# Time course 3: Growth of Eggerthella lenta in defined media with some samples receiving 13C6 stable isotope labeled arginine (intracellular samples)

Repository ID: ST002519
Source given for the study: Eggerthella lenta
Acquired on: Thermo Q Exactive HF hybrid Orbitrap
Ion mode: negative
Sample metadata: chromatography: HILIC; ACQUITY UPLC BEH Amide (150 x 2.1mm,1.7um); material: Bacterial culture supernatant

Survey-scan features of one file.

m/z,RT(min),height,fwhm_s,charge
208.0575,8.57,4.7e4,4,-
350.0296,8.57,4.4e4,4,-
140.9862,8.57,3.5e4,31,-
340.0741,8.57,3.3e4,3,-
116.9305,8.57,2.8e4,20,-
272.0866,8.58,2.0e5,4,-
149.0455,8.58,1.6e5,6,-
86.0248,8.58,1.5e5,4,-
323.0016,8.58,6.1e4,3,-
231.8702,8.58,5.5e4,3,-
274.9741,8.58,4.6e4,3,-
339.0328,8.58,4.5e4,4,-
80.9474,8.58,4.1e4,4,-
188.1041,8.58,3.9e4,6,-
331.0612,8.58,3.7e4,3,-
184.0074,8.58,2.7e4,11,-
191.9974,8.58,1.8e4,6,-
203.9604,8.59,2.3e5,7,-
159.9707,8.59,1.8e5,6,-
141.9602,8.59,1.4e5,5,-
341.9996,8.59,1.3e5,4,-
216.0674,8.59,1.1e5,4,-
104.3347,8.59,1.0e5,4,-
103.7371,8.59,9.6e4,3,-
222.0443,8.59,8.8e4,6,-
97.0408,8.59,6.0e4,4,-
187.9968,8.59,4.4e4,8,-
330.9851,8.59,3.7e4,7,-
144.0303,8.59,3.6e4,7,-
176.0388,8.59,3.6e4,7,-
103.0038,8.59,2.4e4,8,-
178.0511,8.59,2.4e4,8,-
120.0125,8.59,2.4e4,6,-
411.9826,8.59,2.3e4,6,-
184.9785,8.59,2.2e4,3,-
302.0432,8.59,2.1e4,5,-
140.0120,8.59,1.9e4,6,-
110.0246,8.59,1.9e4,3,-
68.0142,8.59,1.7e4,11,-
145.0701,8.59,1.4e4,12,-
211.9896,8.60,1.5e5,5,-
304.0007,8.60,6.0e4,4,-
370.0407,8.60,4.2e4,4,-
307.0076,8.60,2.8e4,5,-
299.9636,8.60,2.2e4,4,-
144.0455,8.60,2.1e4,23,-
198.9579,8.60,1.9e4,6,-
426.0723,8.60,1.7e4,5,-
359.9675,8.60,1.6e4,7,-
212.9895,8.60,1.5e4,11,-
177.0406,8.60,1.5e4,10,-
350.0063,8.61,1.7e5,5,1
367.0328,8.61,1.7e5,5,-
247.0339,8.61,1.4e5,6,-
262.9977,8.61,1.2e5,6,-
368.0404,8.61,9.4e4,5,-
132.0666,8.61,8.6e4,7,-
297.9663,8.61,6.0e4,6,-
202.0124,8.61,4.6e4,6,-
198.0774,8.61,3.9e4,4,-
176.0759,8.61,3.1e4,7,-
116.9525,8.61,3.1e4,11,-
409.0432,8.61,2.9e4,4,-
80.9749,8.61,2.8e4,7,-
312.9511,8.61,2.7e4,7,-
290.0373,8.61,2.5e4,6,-
156.0126,8.61,2.0e4,11,-
315.0218,8.61,2.0e4,5,-
132.0303,8.61,2.0e4,14,-
142.9604,8.61,1.8e4,4,-
278.0005,8.61,1.8e4,7,-
204.9607,8.61,1.8e4,5,-
391.8715,8.61,1.7e4,10,-
360.9747,8.61,1.7e4,8,-
239.9683,8.61,1.6e4,6,-
299.0475,8.62,1.6e5,6,1
290.9690,8.62,1.1e5,6,1
245.9637,8.62,1.0e5,6,1
223.9943,8.62,9.5e4,8,-
298.9741,8.62,9.1e4,7,-
242.9690,8.62,7.3e4,6,-
436.0278,8.62,5.9e4,6,-
259.9951,8.62,5.0e4,7,-
323.0381,8.62,3.5e4,6,-
163.0249,8.62,3.2e4,7,-
246.9617,8.62,2.8e4,6,-
438.0279,8.62,2.6e4,6,-
504.0156,8.62,2.1e4,6,-
117.9287,8.63,2.0e5,11,1
89.0245,8.63,1.8e5,25,1
161.9940,8.63,1.5e5,8,-
179.0562,8.63,8.1e4,8,-
240.0104,8.63,7.9e4,10,-
376.9906,8.63,7.4e4,6,-
203.9368,8.63,4.8e4,11,-
118.9269,8.63,4.7e4,7,-
304.9846,8.63,4.0e4,7,-
300.9717,8.63,3.5e4,6,-
389.0143,8.63,3.3e4,6,-
115.0401,8.63,2.9e4,13,-
